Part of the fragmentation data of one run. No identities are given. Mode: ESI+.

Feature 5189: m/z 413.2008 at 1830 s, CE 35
top, over 60%: 395.261 281.059
mid, 5 to 25%: 280.247 404.156 390.673 407.752 250.186 404.923 332.087 369.365 251.029 356.096 377.117 354.328 301.318 276.926 367.843 365.087 323.251 173.113 296.286 245.284 221.057 338.325 290.144 366.267 311.099 189.224

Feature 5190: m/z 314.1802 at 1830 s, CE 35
top, over 60%: 135.005

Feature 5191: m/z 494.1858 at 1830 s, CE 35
top, over 60%: 320.945 339.002
high, 25 to 60%: 320.322 300.918 162.982
mid, 5 to 25%: 476.500 265.049 205.038 338.177 247.032 302.978 229.119 279.118 187.071 363.235 144.992 356.193 158.988 318.047 296.873 475.390
low, up to 5%: 458.414

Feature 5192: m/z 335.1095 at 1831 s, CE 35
top, over 60%: 317.204
mid, 5 to 25%: 299.200 173.066 288.081 289.189 281.321 315.189 245.183 233.032 274.822
low, up to 5%: 318.046 250.086

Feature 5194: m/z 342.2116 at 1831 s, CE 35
top, over 60%: 134.969

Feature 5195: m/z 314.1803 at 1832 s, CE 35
top, over 60%: 135.042
mid, 5 to 25%: 295.699

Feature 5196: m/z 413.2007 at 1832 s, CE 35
top, over 60%: 395.221 280.763
high, 25 to 60%: 404.235
mid, 5 to 25%: 377.264 359.401 217.147 367.455 398.974 251.167 118.897 327.066 368.902 356.278 337.954 348.935 366.409 233.160 129.076 390.660 260.127 396.122
low, up to 5%: 360.209 326.247 344.884 329.242 245.288

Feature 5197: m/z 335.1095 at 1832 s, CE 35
top, over 60%: 317.083
mid, 5 to 25%: 299.120 288.183 288.996 173.127 326.353 136.940
low, up to 5%: 277.003 315.086 232.212 191.052

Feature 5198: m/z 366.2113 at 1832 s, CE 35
top, over 60%: 204.136
mid, 5 to 25%: 158.094

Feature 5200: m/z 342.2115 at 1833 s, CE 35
top, over 60%: 135.009

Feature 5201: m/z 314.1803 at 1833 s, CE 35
top, over 60%: 134.981

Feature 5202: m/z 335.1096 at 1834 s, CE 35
top, over 60%: 317.206
mid, 5 to 25%: 289.114 288.201 172.930 299.271 233.116 275.295 315.273 247.134
low, up to 5%: 281.026 269.053 245.040

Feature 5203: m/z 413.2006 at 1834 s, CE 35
top, over 60%: 395.356
high, 25 to 60%: 404.105
mid, 5 to 25%: 369.154 393.077 367.108 359.655 325.310 149.166 366.428 251.038 396.312 301.054 384.217 371.306 339.029 227.742 363.858 277.056 356.070 317.996 370.161 332.049 238.187 258.138 299.321 250.267 187.059 231.247

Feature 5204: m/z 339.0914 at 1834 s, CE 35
top, over 60%: 321.206
mid, 5 to 25%: 303.114 162.937 311.166 293.071 144.933
low, up to 5%: 177.092

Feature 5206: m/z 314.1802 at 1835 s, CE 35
top, over 60%: 134.981
mid, 5 to 25%: 295.766

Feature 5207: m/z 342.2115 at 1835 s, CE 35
top, over 60%: 134.986

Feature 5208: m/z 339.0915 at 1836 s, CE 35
top, over 60%: 321.113
mid, 5 to 25%: 162.884 303.062 176.904
low, up to 5%: 158.989

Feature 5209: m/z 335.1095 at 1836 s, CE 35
top, over 60%: 317.186
mid, 5 to 25%: 289.145 172.967 288.031 299.103
low, up to 5%: 305.295

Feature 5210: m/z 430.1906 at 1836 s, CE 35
top, over 60%: 338.845
high, 25 to 60%: 320.979
mid, 5 to 25%: 320.137 412.739 162.958 302.937
low, up to 5%: 236.859

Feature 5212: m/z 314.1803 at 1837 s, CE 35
top, over 60%: 134.980

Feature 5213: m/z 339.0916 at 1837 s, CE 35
top, over 60%: 321.005
mid, 5 to 25%: 162.906 320.261 303.157 159.005 144.917 177.008

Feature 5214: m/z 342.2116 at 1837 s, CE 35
top, over 60%: 134.980
low, up to 5%: 324.265

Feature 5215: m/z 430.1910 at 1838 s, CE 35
top, over 60%: 338.857 320.881
mid, 5 to 25%: 162.940 320.118 412.662
low, up to 5%: 302.791 236.820

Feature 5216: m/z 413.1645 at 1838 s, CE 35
top, over 60%: 395.245
high, 25 to 60%: 281.242 367.185 353.302
mid, 5 to 25%: 251.037 320.891 369.256 338.872 331.179 394.200 294.722 392.062 403.890 387.713 319.268 375.685 376.296 325.817 377.418 234.033 301.160 383.250 169.118 250.182 309.130 324.243 214.896 396.075

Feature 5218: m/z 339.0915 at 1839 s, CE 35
top, over 60%: 320.996
high, 25 to 60%: 320.325
mid, 5 to 25%: 163.010 302.936 144.946 159.012
low, up to 5%: 176.822

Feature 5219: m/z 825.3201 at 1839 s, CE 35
top, over 60%: 692.490
high, 25 to 60%: 710.203 561.335 702.299 553.079
mid, 5 to 25%: 734.155 806.897 693.670 570.448 662.357 349.255 808.678 750.623 560.336 314.171 667.352 530.772 321.116 246.169 509.439 482.591 788.433 638.473
low, up to 5%: 735.508

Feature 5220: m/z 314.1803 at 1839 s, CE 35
top, over 60%: 135.041

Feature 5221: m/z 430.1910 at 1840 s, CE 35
top, over 60%: 339.024 320.933
mid, 5 to 25%: 320.257 338.283 162.949 302.910 412.409 236.940
low, up to 5%: 413.037

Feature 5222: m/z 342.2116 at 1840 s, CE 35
top, over 60%: 135.049

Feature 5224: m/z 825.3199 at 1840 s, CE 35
top, over 60%: 692.379 693.308
mid, 5 to 25%: 510.237 378.443 459.005 807.401 789.725 560.412 753.884 542.476
low, up to 5%: 424.961

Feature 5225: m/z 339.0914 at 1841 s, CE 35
top, over 60%: 320.913
mid, 5 to 25%: 162.944 303.031 319.944 158.975
low, up to 5%: 145.010 176.920

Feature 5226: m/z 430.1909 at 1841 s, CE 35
top, over 60%: 338.851
high, 25 to 60%: 320.941
mid, 5 to 25%: 320.340 162.827 412.757 302.900

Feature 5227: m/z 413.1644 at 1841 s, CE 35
top, over 60%: 280.898 394.996
high, 25 to 60%: 320.782
mid, 5 to 25%: 251.171 331.979 404.233 325.070 366.337 367.283 339.318 396.097 372.307 319.257 203.059 241.052 301.838 368.295 369.075 119.014 393.073 322.203
low, up to 5%: 355.096 284.103 340.025 254.248 344.102 273.097 287.057

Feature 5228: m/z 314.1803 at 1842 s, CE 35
top, over 60%: 134.986
high, 25 to 60%: 296.584
mid, 5 to 25%: 295.651

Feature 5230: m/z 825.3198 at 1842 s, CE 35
top, over 60%: 693.575 692.457
high, 25 to 60%: 377.172 756.058 807.217 560.212
mid, 5 to 25%: 734.589 808.463 662.726 561.446 624.045 498.260 645.413 602.338 545.395 649.451 428.775 552.283 413.228

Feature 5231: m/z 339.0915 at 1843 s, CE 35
top, over 60%: 320.991
high, 25 to 60%: 162.926 320.329
mid, 5 to 25%: 303.091 158.909 144.922

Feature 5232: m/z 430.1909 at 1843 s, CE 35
top, over 60%: 338.876 320.925
mid, 5 to 25%: 338.171 320.191 412.784 163.057 236.850 303.039

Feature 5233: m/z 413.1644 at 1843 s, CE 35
top, over 60%: 395.307
high, 25 to 60%: 281.078 394.348 251.170 338.934
mid, 5 to 25%: 385.207 320.899 278.126 325.130 255.215 294.904 324.261 377.355 275.256 289.054 351.842 406.860 253.058 365.187 405.225 235.196 163.028 323.123 368.356 332.209 276.303 330.294 369.400

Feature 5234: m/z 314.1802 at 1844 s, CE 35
top, over 60%: 135.067
high, 25 to 60%: 296.686
mid, 5 to 25%: 295.804

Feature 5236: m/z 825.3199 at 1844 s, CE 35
top, over 60%: 692.284
high, 25 to 60%: 510.223 807.373 693.545
mid, 5 to 25%: 623.519 443.540 663.053 619.284 759.295 273.178 649.154 735.092 248.908 560.665 610.522 778.602

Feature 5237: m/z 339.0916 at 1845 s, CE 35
top, over 60%: 320.959
high, 25 to 60%: 163.040
mid, 5 to 25%: 320.352 303.091 159.032 144.987 176.882
low, up to 5%: 319.672

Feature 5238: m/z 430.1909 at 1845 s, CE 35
top, over 60%: 338.826
high, 25 to 60%: 321.078
mid, 5 to 25%: 162.980 412.759 302.926

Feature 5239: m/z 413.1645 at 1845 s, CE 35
top, over 60%: 395.197 280.948
mid, 5 to 25%: 394.290 338.947 250.100 381.653 253.273 268.866 259.019 294.922 404.934 321.058 342.154 251.148 368.793 325.037 294.217 255.307 377.314 353.334 367.124 283.041 359.009 118.867 347.104 341.132 204.821 376.146

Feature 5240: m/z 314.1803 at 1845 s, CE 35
top, over 60%: 135.060
mid, 5 to 25%: 296.774 296.050

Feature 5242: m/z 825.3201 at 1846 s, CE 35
top, over 60%: 561.322 692.274
high, 25 to 60%: 693.533 448.305 377.300
mid, 5 to 25%: 793.560 429.371 639.345 656.162 393.256 349.122 735.132 430.113

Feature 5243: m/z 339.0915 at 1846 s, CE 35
top, over 60%: 320.850
mid, 5 to 25%: 162.916 159.014 303.152
low, up to 5%: 145.000

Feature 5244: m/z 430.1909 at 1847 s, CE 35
top, over 60%: 338.877 320.857
mid, 5 to 25%: 338.191 162.990
low, up to 5%: 302.889 236.886 319.938

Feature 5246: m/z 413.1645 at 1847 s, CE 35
top, over 60%: 395.086
high, 25 to 60%: 281.093 339.044
mid, 5 to 25%: 394.009 278.182 382.880 325.072 395.908 320.760 388.154 305.365 251.119 359.799 363.651 366.244 252.884 328.781 237.963 215.273 406.310 289.203 261.104 385.164 377.165 368.270 192.882 323.270 398.284

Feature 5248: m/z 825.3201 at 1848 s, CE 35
top, over 60%: 692.416 693.160
high, 25 to 60%: 561.411 705.422 735.607 603.710 247.130
mid, 5 to 25%: 471.005 377.154 770.763 640.200 563.288 449.149 794.711 807.670 289.149 525.518 662.856 648.282 438.337 349.307 509.279 301.214 593.991

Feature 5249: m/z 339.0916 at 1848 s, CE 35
top, over 60%: 320.949
mid, 5 to 25%: 162.954 320.119 302.984 145.009
low, up to 5%: 158.992

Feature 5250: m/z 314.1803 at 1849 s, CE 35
top, over 60%: 135.078
high, 25 to 60%: 296.655

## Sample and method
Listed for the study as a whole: Petroselinum crispum, blank sample
Instrument: LTQ-FT (Thermo Fisher Scientific)
Run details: treatment: cultivation shelf grown, 34S labeled; organism: Petroselinum crispum; cultivar: Paramount; tissue: shoot
Study: LC-MS analysis of parsley
